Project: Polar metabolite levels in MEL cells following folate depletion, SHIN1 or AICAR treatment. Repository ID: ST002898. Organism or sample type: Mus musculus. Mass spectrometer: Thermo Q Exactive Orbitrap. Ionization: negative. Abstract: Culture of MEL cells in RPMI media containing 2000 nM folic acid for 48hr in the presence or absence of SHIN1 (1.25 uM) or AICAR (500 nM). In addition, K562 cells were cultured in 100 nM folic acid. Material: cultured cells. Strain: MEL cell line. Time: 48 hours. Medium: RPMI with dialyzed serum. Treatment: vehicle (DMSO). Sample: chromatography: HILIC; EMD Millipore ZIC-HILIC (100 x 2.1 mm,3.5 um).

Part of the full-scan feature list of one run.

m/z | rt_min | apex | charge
247.057 | 12.08 | 2.9e5 | -
289.982 | 12.08 | 2.1e5 | -
217.035 | 12.08 | 2.1e5 | -
293.051 | 12.08 | 1.9e5 | -
118.942 | 12.08 | 1.6e5 | -
138.970 | 12.08 | 1.2e5 | -
252.914 | 12.08 | 1.1e5 | -
304.982 | 12.12 | 8.1e5 | -
496.987 | 12.12 | 7.9e5 | 1
246.025 | 12.12 | 6.3e5 | 1
518.956 | 12.12 | 4.3e5 | 1
258.974 | 12.12 | 2.9e5 | -
343.993 | 12.12 | 2.5e5 | -
302.966 | 12.12 | 2.3e5 | -
98.956 | 12.12 | 2.2e5 | -
434.025 | 12.12 | 2.1e5 | -
602.898 | 12.12 | 2.0e5 | -
318.046 | 12.12 | 1.9e5 | -
174.937 | 12.12 | 1.7e5 | -
500.959 | 12.12 | 9.7e4 | -
417.022 | 12.12 | 8.4e4 | -
270.025 | 12.12 | 7.0e4 | -
252.959 | 12.16 | 7.7e5 | -
288.987 | 12.16 | 5.6e5 | -
442.017 | 12.16 | 5.3e5 | -
347.025 | 12.16 | 5.2e5 | 1
111.020 | 12.16 | 4.2e5 | -
336.049 | 12.16 | 4.1e5 | -
392.903 | 12.16 | 3.9e5 | 1
494.446 | 12.16 | 3.6e5 | 2
90.971 | 12.16 | 3.2e5 | -
522.940 | 12.16 | 2.8e5 | -
526.911 | 12.16 | 2.6e5 | 1
520.906 | 12.16 | 2.4e5 | -
505.431 | 12.16 | 1.8e5 | 1
436.955 | 12.16 | 1.7e5 | -
74.994 | 12.16 | 1.6e5 | -
542.927 | 12.16 | 1.1e5 | -
746.918 | 12.16 | 1.1e5 | 1
260.966 | 12.16 | 1.0e5 | -
434.087 | 12.16 | 9.6e4 | -
253.461 | 12.16 | 9.2e4 | -
735.933 | 12.16 | 8.8e4 | -
362.084 | 12.16 | 7.7e4 | -
290.967 | 12.20 | 9.4e5 | -
96.969 | 12.20 | 7.3e5 | -
293.997 | 12.20 | 6.3e5 | -
421.959 | 12.20 | 5.0e5 | 1
78.959 | 12.20 | 4.7e5 | -
335.042 | 12.20 | 3.0e5 | -
191.031 | 12.20 | 2.5e5 | -
323.028 | 12.20 | 2.2e5 | -
422.461 | 12.20 | 1.2e5 | 2
211.001 | 12.20 | 1.1e5 | -
406.992 | 12.20 | 1.1e5 | -
358.959 | 12.20 | 1.1e5 | -
158.925 | 12.20 | 8.5e4 | -
482.990 | 12.20 | 8.3e4 | -
359.988 | 12.20 | 7.9e4 | -
240.976 | 12.20 | 7.2e4 | -
674.933 | 12.20 | 7.2e4 | -
299.955 | 12.20 | 6.9e4 | -
432.950 | 12.20 | 6.8e4 | -
483.007 | 12.20 | 6.6e4 | -
212.989 | 12.24 | 1.0e6 | 1
230.999 | 12.24 | 6.3e5 | 1
85.029 | 12.24 | 5.7e5 | -
259.022 | 12.24 | 3.5e5 | -
147.030 | 12.24 | 2.8e5 | -
217.016 | 12.24 | 2.7e5 | -
314.015 | 12.24 | 2.6e5 | 1
126.988 | 12.24 | 2.2e5 | -
264.951 | 12.24 | 2.1e5 | -
213.001 | 12.24 | 2.1e5 | -
844.931 | 12.24 | 1.6e5 | -
379.032 | 12.24 | 1.1e5 | -
696.959 | 12.24 | 1.1e5 | -
360.958 | 12.24 | 9.9e4 | -
246.976 | 12.24 | 9.8e4 | -
425.002 | 12.24 | 9.7e4 | -
241.011 | 12.24 | 8.4e4 | -
169.492 | 12.24 | 7.9e4 | 2
144.980 | 12.24 | 7.3e4 | -
422.038 | 12.24 | 6.8e4 | -
191.028 | 12.28 | 6.4e5 | -
360.970 | 12.28 | 5.2e5 | 1
191.012 | 12.28 | 4.9e5 | -
391.032 | 12.28 | 2.7e5 | -
295.995 | 12.28 | 1.6e5 | -
125.035 | 12.28 | 1.4e5 | -
678.988 | 12.28 | 1.1e5 | -
398.955 | 12.28 | 1.1e5 | -
339.010 | 12.28 | 1.0e5 | -
296.990 | 12.28 | 8.7e4 | -
259.009 | 12.31 | 5.6e5 | 1
231.014 | 12.31 | 3.8e5 | -
450.948 | 12.31 | 3.1e5 | -
407.027 | 12.31 | 2.1e5 | -
125.024 | 12.31 | 1.5e5 | -
316.067 | 12.31 | 9.6e4 | -
449.951 | 12.31 | 8.1e4 | -
191.002 | 12.31 | 7.3e4 | -
371.974 | 12.35 | 5.0e5 | -
215.019 | 12.35 | 1.5e5 | -
205.035 | 12.35 | 9.6e4 | -
351.037 | 12.35 | 8.1e4 | -
154.014 | 12.35 | 6.5e4 | -
421.467 | 12.39 | 9.3e4 | -
161.045 | 12.39 | 7.0e4 | -
368.999 | 12.43 | 6.5e5 | 1
145.014 | 12.43 | 5.0e5 | -
604.070 | 12.43 | 4.2e5 | 1
176.527 | 12.43 | 3.9e5 | -
493.453 | 12.43 | 1.2e5 | -
390.981 | 12.43 | 1.1e5 | -
249.025 | 12.43 | 1.0e5 | -
301.531 | 12.43 | 9.9e4 | -
183.996 | 12.43 | 6.8e4 | -
260.474 | 12.47 | 5.5e5 | 2
402.011 | 12.47 | 4.4e5 | 1
248.041 | 12.47 | 2.4e5 | -
521.956 | 12.47 | 2.3e5 | -
492.961 | 12.47 | 2.1e5 | -
376.043 | 12.47 | 1.8e5 | -
388.052 | 12.47 | 9.9e4 | -
429.004 | 12.47 | 8.8e4 | -
312.007 | 12.47 | 7.9e4 | -
204.051 | 12.47 | 7.5e4 | -
110.036 | 12.47 | 6.9e4 | -
537.933 | 12.47 | 6.6e4 | -
337.041 | 12.51 | 1.0e6 | 1
252.467 | 12.51 | 4.8e5 | -
361.041 | 12.51 | 4.1e5 | 1
291.035 | 12.51 | 3.0e5 | 1
358.041 | 12.51 | 2.6e5 | 1
525.925 | 12.51 | 1.4e5 | 1
169.014 | 12.51 | 1.2e5 | -
233.030 | 12.51 | 1.0e5 | -
346.041 | 12.51 | 1.0e5 | -
286.056 | 12.51 | 7.9e4 | -
299.463 | 12.51 | 7.1e4 | -
252.970 | 12.51 | 7.1e4 | -
292.067 | 12.51 | 6.7e4 | -
175.024 | 12.55 | 5.9e5 | 1
127.003 | 12.55 | 3.0e5 | -
274.020 | 12.55 | 2.9e5 | -
247.009 | 12.55 | 1.5e5 | -
299.052 | 12.55 | 1.4e5 | -
230.030 | 12.55 | 1.1e5 | -
377.047 | 12.55 | 1.0e5 | -
359.026 | 12.55 | 8.9e4 | -
75.009 | 12.59 | 6.9e5 | -
89.024 | 12.59 | 5.2e5 | -
331.030 | 12.59 | 3.1e5 | -
124.988 | 12.59 | 2.5e5 | -
186.041 | 12.59 | 1.2e5 | -
346.078 | 12.62 | 5.6e5 | 1
318.083 | 12.62 | 4.7e5 | 1
154.965 | 12.62 | 3.2e5 | -
197.986 | 12.62 | 2.1e5 | -
333.046 | 12.62 | 1.9e5 | -
261.025 | 12.62 | 1.3e5 | -
423.022 | 12.62 | 1.1e5 | -
494.041 | 12.62 | 8.9e4 | -
135.971 | 12.62 | 8.4e4 | -
371.025 | 12.62 | 7.2e4 | -
204.015 | 12.62 | 7.2e4 | -
307.030 | 12.66 | 2.0e5 | -
412.049 | 12.66 | 8.1e4 | -
288.036 | 12.66 | 8.1e4 | -
390.094 | 12.66 | 7.9e4 | -
157.014 | 12.66 | 6.9e4 | -
289.020 | 12.70 | 2.1e5 | -
461.057 | 12.74 | 1.7e5 | 1
130.998 | 12.74 | 1.4e5 | -
317.062 | 12.74 | 1.4e5 | -
339.057 | 12.74 | 1.0e5 | -
255.025 | 12.74 | 1.0e5 | -
328.031 | 12.74 | 9.3e4 | -
331.042 | 12.78 | 4.4e5 | 1
352.045 | 12.78 | 2.5e5 | -
260.041 | 12.78 | 2.3e5 | -
336.898 | 12.78 | 8.1e4 | -
103.999 | 12.78 | 6.6e4 | -
89.024 | 12.82 | 5.6e5 | -
300.036 | 12.82 | 4.1e5 | 1
330.046 | 12.82 | 8.9e4 | -
388.944 | 12.86 | 4.6e5 | -
272.041 | 12.86 | 3.5e5 | 1
343.042 | 12.86 | 1.4e5 | -
162.960 | 12.86 | 7.5e4 | -
410.914 | 12.86 | 7.4e4 | -
337.041 | 12.90 | 6.0e5 | 1
298.020 | 12.90 | 7.0e4 | -
113.024 | 12.94 | 1.6e5 | -
94.993 | 12.94 | 1.5e5 | -
201.004 | 12.94 | 1.2e5 | -
186.004 | 12.98 | 9.2e5 | -
351.037 | 12.98 | 6.0e5 | -
335.045 | 12.98 | 4.3e5 | 1
114.019 | 12.98 | 4.1e5 | -
423.022 | 12.98 | 2.5e5 | -
279.052 | 12.98 | 1.9e5 | -
259.009 | 13.01 | 7.5e5 | 1
189.004 | 13.01 | 4.4e5 | 1
143.035 | 13.01 | 2.5e5 | -
215.019 | 13.01 | 1.7e5 | -
290.051 | 13.04 | 3.5e5 | 1
258.025 | 13.06 | 1.6e5 | -
262.056 | 13.06 | 6.7e4 | -
146.993 | 13.09 | 2.5e5 | -
187.025 | 13.09 | 1.1e5 | -
177.004 | 13.09 | 1.0e5 | -
465.093 | 13.11 | 7.9e5 | 1
579.027 | 13.11 | 5.4e5 | 1
207.014 | 13.11 | 4.0e5 | 1
442.017 | 13.11 | 2.5e5 | 1
198.988 | 13.11 | 1.8e5 | -
248.023 | 13.11 | 1.8e5 | 1
200.020 | 13.11 | 1.1e5 | -
276.036 | 13.11 | 1.1e5 | -
243.014 | 13.11 | 9.7e4 | -
204.033 | 13.11 | 8.6e4 | -
361.041 | 13.14 | 6.2e5 | 1
350.036 | 13.14 | 3.2e5 | -
565.933 | 13.14 | 1.9e5 | 1
272.470 | 13.14 | 1.8e5 | -
532.967 | 13.14 | 1.5e5 | 2
554.945 | 13.14 | 8.4e4 | 2
559.930 | 13.14 | 7.4e4 | -
463.986 | 13.14 | 7.4e4 | 1
191.011 | 13.14 | 7.2e4 | -
374.036 | 13.16 | 2.6e5 | 1
479.067 | 13.16 | 8.4e4 | -
141.019 | 13.16 | 6.9e4 | -
191.011 | 13.21 | 7.3e4 | -
154.998 | 13.24 | 2.5e5 | 1
316.981 | 13.24 | 9.8e4 | -
376.052 | 13.24 | 8.8e4 | -
157.014 | 13.24 | 6.8e4 | -
321.046 | 13.26 | 1.6e5 | 1
271.009 | 13.26 | 1.2e5 | -
332.062 | 13.26 | 9.1e4 | -
275.040 | 13.26 | 7.0e4 | -
231.014 | 13.29 | 7.3e5 | 1
159.030 | 13.29 | 2.8e5 | 1
475.048 | 13.29 | 1.7e5 | 1
163.025 | 13.31 | 2.8e5 | -
235.009 | 13.31 | 1.0e5 | -
289.020 | 13.34 | 1.7e5 | 1
343.042 | 13.36 | 5.5e5 | 1
239.003 | 13.36 | 9.3e4 | -
334.991 | 13.36 | 7.5e4 | -
337.041 | 13.38 | 2.7e5 | 1
166.054 | 13.38 | 2.3e5 | -
271.057 | 13.38 | 1.2e5 | -
288.949 | 13.38 | 1.0e5 | -
204.015 | 13.38 | 9.7e4 | -
132.030 | 13.38 | 9.6e4 | -
161.009 | 13.41 | 9.5e5 | 1
273.025 | 13.41 | 3.8e5 | 1
204.999 | 13.41 | 2.2e5 | 1
275.004 | 13.41 | 1.9e5 | 1
316.031 | 13.41 | 8.5e4 | -
341.026 | 13.41 | 6.7e4 | -
153.112 | 13.43 | 3.2e5 | -
186.004 | 13.46 | 6.7e5 | 1
124.988 | 13.46 | 1.1e5 | -
332.026 | 13.48 | 2.8e5 | 1
210.972 | 13.48 | 8.5e4 | -
115.003 | 13.56 | 5.6e5 | 1
350.036 | 13.56 | 2.4e5 | -
313.031 | 13.58 | 2.2e5 | 1
287.004 | 13.58 | 1.4e5 | 1
394.063 | 13.58 | 8.0e4 | -
189.004 | 13.61 | 8.5e5 | 1
145.014 | 13.61 | 5.1e5 | 1
142.998 | 13.61 | 4.8e5 | 1
115.999 | 13.61 | 1.8e5 | -
292.977 | 13.61 | 1.3e5 | -
279.052 | 13.61 | 9.7e4 | -
370.955 | 13.61 | 7.8e4 | -
189.999 | 13.61 | 7.1e4 | -
170.993 | 13.63 | 2.2e5 | -
331.042 | 13.63 | 9.9e4 | -
493.088 | 13.63 | 6.6e4 | -
431.046 | 13.66 | 1.2e5 | 1
140.983 | 13.71 | 1.9e5 | -
244.993 | 13.73 | 1.5e5 | -
96.977 | 13.78 | 1.7e5 | -
308.995 | 13.78 | 7.3e4 | -
128.035 | 13.83 | 5.1e5 | -
173.095 | 13.83 | 6.6e4 | -
173.957 | 13.85 | 1.9e5 | -
251.015 | 13.85 | 1.7e5 | -
195.086 | 13.88 | 6.6e5 | 1
154.947 | 13.88 | 4.3e5 | -
232.924 | 13.88 | 3.3e5 | -
164.056 | 13.88 | 2.1e5 | -
293.175 | 13.88 | 1.9e5 | -
237.124 | 13.88 | 1.8e5 | -
174.101 | 13.88 | 1.7e5 | -
96.977 | 13.88 | 1.6e5 | -
178.059 | 13.88 | 1.6e5 | -
235.078 | 13.88 | 1.5e5 | -
229.035 | 13.88 | 1.4e5 | 1
174.954 | 13.88 | 1.4e5 | -
314.015 | 13.88 | 1.3e5 | 1
127.999 | 13.88 | 1.2e5 | -
188.020 | 13.88 | 1.0e5 | -
213.084 | 13.88 | 9.0e4 | -
202.035 | 13.88 | 8.2e4 | -
155.994 | 13.88 | 6.9e4 | -
369.198 | 13.90 | 4.6e5 | 1
156.078 | 13.90 | 2.3e5 | -
347.216 | 13.90 | 2.1e5 | 1
138.093 | 13.90 | 1.9e5 | -
521.327 | 13.90 | 1.2e5 | 1
379.206 | 13.90 | 1.1e5 | -
391.180 | 13.90 | 9.4e4 | -
114.019 | 13.93 | 6.4e5 | -
182.109 | 13.95 | 8.6e4 | -
205.094 | 13.98 | 9.5e4 | -
479.072 | 14.00 | 8.7e4 | -
289.020 | 14.02 | 2.3e5 | 1
128.035 | 14.07 | 4.8e5 | -
235.953 | 14.10 | 2.2e5 | -
317.015 | 14.15 | 2.6e5 | -
313.931 | 14.15 | 2.4e5 | -
272.041 | 14.15 | 9.3e4 | -
314.999 | 14.17 | 1.2e5 | 1
128.035 | 14.20 | 4.2e5 | -
315.047 | 14.20 | 1.6e5 | 1
301.020 | 14.20 | 1.3e5 | 1
270.025 | 14.20 | 9.7e4 | -
273.025 | 14.22 | 2.4e5 | 1
259.009 | 14.25 | 2.0e5 | 1
329.015 | 14.29 | 1.5e5 | 1
255.014 | 14.32 | 8.3e4 | -
347.025 | 14.34 | 3.4e5 | 1
96.977 | 14.44 | 1.4e5 | -
227.019 | 14.49 | 8.7e4 | 1
319.030 | 14.52 | 3.6e5 | 1
95.980 | 14.52 | 2.3e5 | -
335.025 | 14.52 | 6.9e4 | -
271.009 | 14.57 | 4.6e5 | 1
96.977 | 14.57 | 1.2e5 | -
345.010 | 14.59 | 2.3e5 | -
128.035 | 14.64 | 3.8e5 | -
272.883 | 14.67 | 3.8e5 | -
96.977 | 14.69 | 1.5e5 | -
333.010 | 14.69 | 1.0e5 | -
350.860 | 14.69 | 8.4e4 | -
273.883 | 14.69 | 8.0e4 | -
276.931 | 14.72 | 7.3e4 | -
116.928 | 14.74 | 3.7e5 | -
89.024 | 14.74 | 3.4e5 | -
99.009 | 14.74 | 2.9e5 | -
195.906 | 14.74 | 1.9e5 | -
75.009 | 14.82 | 4.2e5 | -
128.035 | 14.82 | 3.8e5 | -
112.937 | 14.84 | 1.2e5 | -
94.993 | 15.09 | 2.6e5 | -
170.997 | 15.12 | 7.6e4 | -
96.977 | 15.14 | 1.3e5 | -
84.009 | 15.17 | 2.1e5 | -
211.025 | 15.24 | 1.7e5 | -
209.009 | 15.24 | 1.1e5 | -
298.913 | 15.29 | 7.2e4 | -
128.035 | 15.31 | 3.4e5 | -
238.891 | 15.36 | 1.1e5 | -
136.033 | 15.44 | 9.2e4 | -
99.009 | 15.46 | 2.7e5 | -
306.010 | 15.49 | 8.0e4 | -
406.902 | 15.51 | 1.6e5 | 1
318.858 | 15.56 | 1.2e5 | -
258.920 | 15.56 | 1.2e5 | -
116.983 | 15.59 | 1.5e5 | -
310.902 | 15.59 | 6.6e4 | -
99.009 | 15.69 | 2.3e5 | -
95.980 | 15.69 | 2.2e5 | -
96.977 | 15.69 | 1.4e5 | -
128.035 | 15.71 | 3.4e5 | -
94.993 | 15.91 | 3.2e5 | -
128.035 | 16.09 | 2.9e5 | -
89.024 | 16.09 | 2.8e5 | -
241.035 | 16.14 | 5.2e5 | 1
239.019 | 16.16 | 5.9e5 | 1
283.009 | 16.16 | 9.8e4 | 1
95.980 | 16.19 | 1.9e5 | -
117.019 | 16.21 | 1.9e5 | -
328.925 | 16.26 | 1.4e5 | -
95.980 | 16.29 | 1.9e5 | -
154.947 | 16.36 | 2.8e5 | -
90.971 | 16.36 | 1.6e5 | -
250.947 | 16.36 | 1.1e5 | -
94.993 | 16.41 | 3.4e5 | -
128.035 | 16.41 | 3.1e5 | -
99.009 | 16.41 | 2.4e5 | -
95.980 | 16.41 | 2.0e5 | -
